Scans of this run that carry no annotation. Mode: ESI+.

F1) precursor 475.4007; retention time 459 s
95.0862 4
135.0807 5
153.0036 20
153.1471 4
155.0194 15
171.0143 100
194.0294 4
221.1017 8
223.1177 19
239.1127 43
391.3054 30
393.2456 13
411.2546 8
475.4006 54

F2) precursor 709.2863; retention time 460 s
85.0290 4
189.1276 14
205.1581 2
245.1902 17
329.0657 100
491.1718 2
547.2330 60

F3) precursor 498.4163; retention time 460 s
137.0086 3
153.0035 17
155.0192 17
171.0141 100
194.0305 4
221.1023 7
223.1182 13
239.1131 35
262.1292 2
391.3062 21
407.3012 3
457.3899 2
475.4001 33

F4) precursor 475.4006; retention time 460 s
153.0040 15
155.0190 19
171.0142 100
177.0885 6
194.1158 10
221.1021 8
223.1167 18
239.1122 38
295.1360 6
313.1455 6
391.3069 32
393.2458 33
411.2557 31
475.4012 52

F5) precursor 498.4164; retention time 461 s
137.0084 2
153.0034 17
155.0191 17
171.0141 100
194.0302 5
221.1025 7
223.1181 14
239.1130 34
391.3058 20
407.3007 3
457.3888 2
475.3999 31

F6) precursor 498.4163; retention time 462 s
137.0087 3
153.0035 17
155.0192 18
171.0141 100
194.0302 5
221.1025 7
223.1181 14
239.1131 35
391.3059 21
407.3004 3
457.3884 3
475.4002 32

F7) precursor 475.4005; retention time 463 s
135.0806 90
153.0033 15
155.0191 18
171.0141 100
173.0963 11
177.0886 17
191.1068 50
209.1138 14
223.1165 10
239.1116 38
285.1671 10
325.1805 19
391.3068 31
475.4008 59

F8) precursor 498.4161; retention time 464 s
137.0085 3
153.0035 18
155.0192 18
171.0141 100
194.0305 5
221.1027 6
223.1181 15
239.1131 36
391.3061 19
407.2997 3
457.3889 2
475.4002 32

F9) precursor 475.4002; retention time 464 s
135.0806 100
153.0033 11
155.0191 10
171.0141 60
173.0961 9
177.0887 6
191.1069 53
209.1144 8
223.1179 10
239.1109 22
325.1800 21
391.3072 16
457.2372 7
475.4003 34

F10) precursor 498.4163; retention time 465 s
137.0088 3
153.0035 19
155.0191 20
171.0141 100
194.0303 5
221.1025 6
223.1181 15
239.1131 37
391.3061 20
407.3004 3
457.3882 2
475.4001 34

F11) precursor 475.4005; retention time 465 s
135.0807 48
153.0032 14
155.0192 17
171.0142 100
173.0957 5
191.1068 25
194.0296 6
221.1028 7
223.1180 15
239.1128 42
325.1806 15
391.3063 29
457.3924 4
475.4012 56

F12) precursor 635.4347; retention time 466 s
59.0499 4
131.1069 6
163.0728 21
177.0885 100
179.1042 29
193.1198 30
207.0992 40
209.1146 10
223.1305 71
239.1254 13
253.1409 47
255.1566 4
325.1982 5
369.2261 5

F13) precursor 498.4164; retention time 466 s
137.0087 3
153.0035 18
155.0192 18
171.0141 100
194.0304 5
221.1025 8
223.1182 15
239.1131 38
391.3059 22
407.3005 3
457.3893 2
475.4001 33

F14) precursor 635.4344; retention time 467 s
59.0499 4
131.1066 6
163.0728 20
177.0885 100
179.1041 29
193.1199 28
207.0990 40
209.1147 9
223.1303 80
239.1251 23
253.1409 37
255.1570 5
285.1668 5
325.1983 5

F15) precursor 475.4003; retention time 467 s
82.9378 3
118.9981 3
153.0031 17
155.0195 13
171.0141 84
194.0290 5
221.1021 9
223.1187 18
239.1130 52
391.3064 42
407.2974 5
457.3960 8
475.3996 100

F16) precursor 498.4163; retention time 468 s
137.0085 3
153.0035 17
155.0191 18
171.0141 100
194.0301 5
221.1024 9
223.1182 21
239.1130 53
262.1295 3
389.2898 2
391.3059 33
407.3015 4
457.3889 6
475.4001 80

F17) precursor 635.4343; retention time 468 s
59.0500 5
131.1070 5
163.0726 15
177.0885 100
179.1041 23
193.1203 24
207.0990 27
209.1150 5
223.1304 76
239.1255 29
253.1411 28
255.1564 5
285.1676 6
295.1886 7

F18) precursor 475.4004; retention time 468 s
137.0096 4
153.0036 15
155.0195 17
171.0142 100
177.0883 8
194.0300 7
207.0989 5
221.1024 7
223.1174 18
239.1128 45
253.1409 3
391.3055 24
407.3014 5
475.4003 61

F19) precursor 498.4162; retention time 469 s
137.0086 3
153.0035 17
155.0191 17
171.0141 100
194.0303 5
221.1026 6
223.1181 14
239.1131 35
262.1295 2
391.3060 20
407.3017 3
457.3880 3
475.4002 30

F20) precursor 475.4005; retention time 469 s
137.0090 4
153.0034 16
155.0191 17
171.0142 100
177.0887 66
194.0314 5
207.0992 53
221.1035 7
223.1155 11
239.1130 36
253.1406 34
283.1516 7
391.3069 24
475.4002 51

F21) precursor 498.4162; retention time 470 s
137.0083 2
153.0035 17
155.0191 18
171.0141 100
194.0301 5
221.1025 7
223.1182 15
239.1131 36
391.3060 20
407.3013 3
457.3882 3
475.4002 35

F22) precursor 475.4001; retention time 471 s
137.0094 3
153.0037 18
155.0187 15
171.0142 100
177.0881 17
194.0299 4
207.0983 11
221.1029 8
223.1174 16
239.1129 38
253.1411 8
391.3062 26
457.3882 5
475.4001 50

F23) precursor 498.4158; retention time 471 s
137.0085 2
153.0035 17
155.0192 17
171.0141 100
194.0302 5
221.1025 7
223.1182 15
239.1131 36
262.1288 2
391.3060 20
407.3013 3
457.3898 3
475.4002 33

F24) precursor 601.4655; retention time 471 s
95.0861 2
177.0885 100
179.1046 2
193.1199 32
207.0994 7
223.1303 8
265.1771 3
295.1879 28
311.2181 4
337.2348 37
367.2462 7
409.2922 3
455.3344 37
497.3815 5

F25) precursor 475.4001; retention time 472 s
137.0085 3
153.0034 17
155.0190 17
171.0141 100
221.1033 8
223.1181 23
239.1131 44
240.9409 3
246.1333 3
389.2884 3
391.3058 30
465.3965 2
475.4008 62

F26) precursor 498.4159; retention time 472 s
137.0085 3
153.0035 18
155.0191 19
171.0141 100
194.0302 5
221.1024 6
223.1181 15
239.1130 36
391.3060 20
407.3011 3
457.3890 3
475.4001 33

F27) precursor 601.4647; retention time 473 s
177.0885 100
193.1198 35
207.0989 7
223.1300 9
265.1766 3
295.1880 29
311.2190 4
337.2349 36
367.2461 8
409.2931 2
455.3340 33
497.3805 6

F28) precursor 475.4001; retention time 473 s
68.8782 2
137.0089 5
153.0039 16
155.0192 17
171.0141 100
194.0304 4
221.1038 6
223.1173 17
239.1127 41
241.7977 2
391.3066 28
397.2886 2
457.3893 5
475.4008 46

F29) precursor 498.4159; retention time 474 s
137.0086 3
153.0036 17
155.0192 18
171.0141 100
194.0303 5
221.1026 6
223.1183 15
239.1132 36
262.1293 2
391.3062 21
407.3014 3
457.3893 2
475.4003 33

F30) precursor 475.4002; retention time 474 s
153.0037 19
155.0191 24
171.0141 100
177.0888 6
194.0305 5
207.0990 8
221.1024 7
223.1180 16
239.1129 41
251.1258 3
333.9413 3
368.6509 3
391.3061 28
475.4001 64

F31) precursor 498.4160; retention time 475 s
137.0084 2
153.0035 18
155.0191 19
171.0141 100
194.0301 5
221.1024 6
223.1181 16
239.1131 35
391.3059 20
407.3004 3
457.3893 2
475.4001 33

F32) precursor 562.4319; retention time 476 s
51.9119 3
117.0554 8
147.8506 4
177.0546 5
177.0884 17
178.0905 6
207.0988 8
223.1318 7
305.2849 11
379.3207 100
439.3406 29
462.2219 5
562.4285 8

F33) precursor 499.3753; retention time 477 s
153.0035 11
155.0192 12
156.0190 4
171.0141 64
172.0140 23
223.1168 6
224.1191 5
239.1132 16
240.1144 13
379.3209 32
392.3083 14
439.3425 15
476.4026 25
499.3764 100

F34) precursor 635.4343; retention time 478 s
131.1069 5
163.0729 24
177.0885 100
179.1042 26
193.1198 34
207.0992 48
209.1147 10
223.1304 87
239.1252 16
253.1410 43
255.1565 5
269.1720 5
325.1990 5
369.2250 5

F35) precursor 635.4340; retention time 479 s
59.0500 4
131.1069 6
163.0728 23
177.0885 100
179.1041 29
193.1200 35
207.0991 45
209.1147 10
223.1304 86
239.1254 17
253.1408 40
255.1568 6
285.1674 5
369.2242 4

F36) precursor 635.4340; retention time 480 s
59.0500 4
131.1070 6
163.0728 25
177.0885 100
179.1041 30
193.1199 35
207.0991 44
209.1147 12
223.1304 88
239.1250 18
251.1254 5
253.1408 36
255.1567 4
369.2257 4

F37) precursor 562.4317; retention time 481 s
90.0816 5
97.1015 5
158.9200 4
215.1004 5
262.2542 5
305.2845 7
365.3052 15
379.3213 100
390.0222 5
439.3421 19
482.2593 17

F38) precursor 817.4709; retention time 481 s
173.0962 20
177.0885 76
191.1067 76
205.1228 11
207.0991 100
235.1327 25
253.1409 60
283.1514 43
329.1938 18
397.2013 22
559.2661 30
561.2823 14
591.2939 22
635.3185 12

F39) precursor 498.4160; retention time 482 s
137.0087 2
153.0035 16
155.0192 18
171.0141 100
194.0302 5
221.1025 7
223.1182 14
239.1131 37
262.1290 2
391.3059 21
407.3007 3
438.2913 10
457.3893 3
475.4001 34

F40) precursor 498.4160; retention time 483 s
137.0085 3
153.0035 18
155.0192 17
171.0141 100
194.0302 5
221.1025 8
223.1181 22
239.1130 52
391.3060 35
407.3011 4
437.2885 4
438.2912 40
457.3887 6
475.4001 78

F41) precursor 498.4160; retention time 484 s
137.0087 3
153.0035 18
155.0191 17
171.0141 100
194.0302 4
221.1026 8
223.1182 22
239.1131 51
262.1288 3
391.3061 34
407.3009 4
438.2912 21
457.3885 5
475.4002 80

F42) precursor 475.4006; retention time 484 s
153.0038 14
155.0193 11
171.0142 75
177.0889 4
194.1154 100
221.1028 4
223.1167 11
239.1124 30
262.1282 3
337.2737 23
391.3051 22
397.2958 11
457.3904 3
475.4003 47

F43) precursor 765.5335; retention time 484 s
59.0500 4
131.1069 5
177.0885 79
184.0733 3
193.1199 70
207.0989 19
209.1511 3
223.1304 100
239.1621 8
253.1410 29
267.1559 3
269.1723 20
339.2137 6
369.2262 2

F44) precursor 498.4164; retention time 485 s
137.0087 3
153.0035 18
155.0191 17
171.0141 100
194.0302 5
221.1025 9
223.1182 21
239.1131 51
262.1294 3
391.3060 33
407.3006 4
438.2913 12
457.3885 4
475.4001 72

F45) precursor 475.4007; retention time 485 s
153.0035 13
155.0193 18
163.0726 13
171.0142 100
194.0306 5
194.1153 38
209.1148 17
221.1030 7
223.1176 13
239.1115 43
281.1732 5
337.2752 7
391.3061 25
475.4006 56

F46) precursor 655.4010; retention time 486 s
319.2244 3
509.3065 100
595.3790 6
655.3988 80

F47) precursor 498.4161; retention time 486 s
137.0085 3
153.0035 17
155.0191 17
171.0141 100
194.0301 5
221.1025 9
223.1181 21
239.1131 52
262.1293 3
391.3060 34
407.3004 4
438.2912 26
457.3888 5
475.4002 76

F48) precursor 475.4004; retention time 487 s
153.0033 15
155.0190 13
171.0141 100
194.0306 5
194.1158 4
209.1147 6
221.1031 6
223.1179 16
239.1123 36
337.2761 4
391.3063 22
407.2997 3
457.3888 4
475.4005 53

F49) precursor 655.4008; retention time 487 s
171.0143 1
177.0881 1
253.1411 1
319.2249 4
375.2516 2
477.2795 2
509.3063 54
595.3793 36
627.4083 1
655.3996 100

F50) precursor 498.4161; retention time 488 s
137.0085 3
153.0035 19
155.0191 18
171.0141 100
194.0301 5
221.1025 9
223.1181 22
239.1130 50
262.1292 3
391.3059 35
407.3000 4
438.2913 3
457.3889 5
475.4001 79

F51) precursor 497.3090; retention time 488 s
62.0781 1
117.0367 1
153.9471 1
169.9122 1
184.0735 11
185.0766 2
193.1200 1
238.7520 1
249.8140 1
377.2651 2
406.3519 1
437.2877 26
497.3074 100

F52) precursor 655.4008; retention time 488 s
81.0706 2
171.0146 3
223.1303 1
252.1088 1
253.1415 2
317.2069 1
319.2241 12
337.2722 2
375.2499 6
477.2819 3
509.3091 6
595.3799 52
627.4082 2
655.3992 100

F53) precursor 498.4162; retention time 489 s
137.0085 3
153.0035 19
155.0192 18
171.0141 100
194.0302 5
221.1025 7
223.1182 14
239.1131 34
391.3060 19
407.3015 3
457.3890 2
475.4001 30

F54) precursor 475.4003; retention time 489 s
137.0091 3
153.0036 17
155.0191 17
171.0141 100
194.0291 5
194.1153 3
221.1029 8
223.1174 15
239.1130 42
246.1343 3
391.3054 27
407.3008 5
457.3896 3
475.4000 55

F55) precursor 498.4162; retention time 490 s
137.0086 3
153.0035 18
155.0192 18
171.0141 100
194.0302 5
221.1025 6
223.1183 14
239.1131 34
391.3060 20
407.3008 2
457.3902 2
475.4002 32

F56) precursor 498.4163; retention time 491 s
137.0087 3
153.0036 18
155.0192 17
171.0142 100
194.0303 5
221.1026 7
223.1183 14
239.1131 37
262.1292 2
391.3061 21
407.3019 3
457.3898 2
475.4004 34

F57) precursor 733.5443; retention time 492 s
59.0499 2
131.1068 4
177.0885 100
184.0739 4
193.1199 96
207.0994 11
209.1510 7
223.1304 45
239.1615 8
265.1776 11
267.1570 3
295.1881 24
311.2191 12
411.2719 3

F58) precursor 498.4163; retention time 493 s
137.0086 3
153.0035 17
155.0192 18
171.0141 100
194.0302 4
221.1025 7
223.1182 15
239.1131 35
262.1290 2
391.3059 20
407.3016 3
475.4003 32

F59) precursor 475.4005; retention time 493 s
145.8422 3
151.8846 3
153.0036 17
155.0191 18
171.0141 100
221.1026 10
223.1175 14
239.1129 45
310.6874 3
369.9245 3
391.3072 25
407.2979 3
457.3932 4
475.4016 55

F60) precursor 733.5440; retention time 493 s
59.0499 3
131.1068 3
177.0885 100
184.0735 3
193.1199 96
207.0990 11
209.1512 7
223.1305 48
239.1617 8
265.1774 12
267.1566 2
295.1879 26
311.2189 13
411.2735 3

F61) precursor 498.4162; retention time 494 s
137.0084 3
153.0035 18
155.0191 18
171.0141 100
194.0301 5
221.1025 7
223.1181 15
239.1130 36
391.3058 20
407.3018 3
475.4001 33

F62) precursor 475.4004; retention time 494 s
153.0040 17
155.0189 18
171.0142 100
194.0301 4
203.7579 4
221.1030 9
223.1175 16
239.1130 42
333.9173 3
376.8713 3
391.3038 19
413.9771 4
457.3912 5
475.4012 57

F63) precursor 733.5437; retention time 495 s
59.0500 3
131.1067 4
177.0885 100
184.0738 5
193.1199 97
207.0992 13
209.1512 8
223.1305 48
239.1613 7
265.1776 14
267.1564 2
295.1879 30
311.2194 13
411.2701 3

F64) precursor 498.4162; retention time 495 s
137.0085 3
153.0035 17
155.0192 18
171.0141 100
194.0302 5
221.1026 7
223.1182 14
239.1131 35
391.3061 19
407.3005 2
457.3897 2
475.4002 30

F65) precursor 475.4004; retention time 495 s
153.0036 21
155.0192 19
171.0141 100
194.0296 5
221.1022 8
223.1169 20
239.1129 37
246.1342 3
389.2930 3
391.3061 28
407.3010 4
434.3054 3
457.3884 8
475.4006 55

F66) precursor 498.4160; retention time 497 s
137.0084 3
153.0035 18
155.0192 18
171.0141 100
194.0302 5
221.1024 7
223.1182 14
239.1131 35
262.1290 2
391.3060 21
407.3013 3
457.3877 3
475.4003 32

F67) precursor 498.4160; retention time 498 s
104.1074 2
137.0085 3
153.0035 17
155.0191 18
171.0141 100
184.0736 2
194.0300 5
221.1023 7
223.1182 14
239.1131 35
391.3059 20
407.3012 3
457.3896 2
475.4001 32

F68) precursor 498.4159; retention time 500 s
104.1075 3
137.0084 3
153.0035 18
155.0191 16
171.0141 100
184.0736 3
194.0302 5
221.1025 6
223.1181 13
239.1131 34
391.3060 20
407.2999 2
457.3893 2
475.4001 30

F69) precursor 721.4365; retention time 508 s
313.2732 3
317.1796 10
335.1909 2
338.1670 6
349.1591 45
349.6601 7
477.2796 100
477.7811 22

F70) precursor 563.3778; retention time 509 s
59.0501 3
131.1058 3
155.1539 2
177.0885 94
193.1198 12
207.0991 100
223.1303 47
253.1409 72
283.1518 24
299.1839 4
326.1995 3
329.1932 21
369.2241 5

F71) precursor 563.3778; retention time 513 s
177.0884 100
193.1197 10
207.0991 96
223.1303 57
253.1407 75
283.1505 30
299.1815 6
329.1950 17
333.9149 10
333.9549 11
346.2645 5
418.4476 4
454.7737 4
550.9442 5

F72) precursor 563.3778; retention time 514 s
177.0885 100
193.1201 10
207.0991 94
223.1306 51
251.1252 6
253.1407 76
283.1521 23
299.1833 8
329.1934 15
333.9595 19
369.2288 6
479.9888 5
496.9021 4
563.3738 5

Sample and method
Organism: Hibiscus sabdariffa
MS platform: Orbitrap Fusion
Material: leaf
Setting: botanical garden, adult live plants
Study: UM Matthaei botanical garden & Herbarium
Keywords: Plant peptides
Accession: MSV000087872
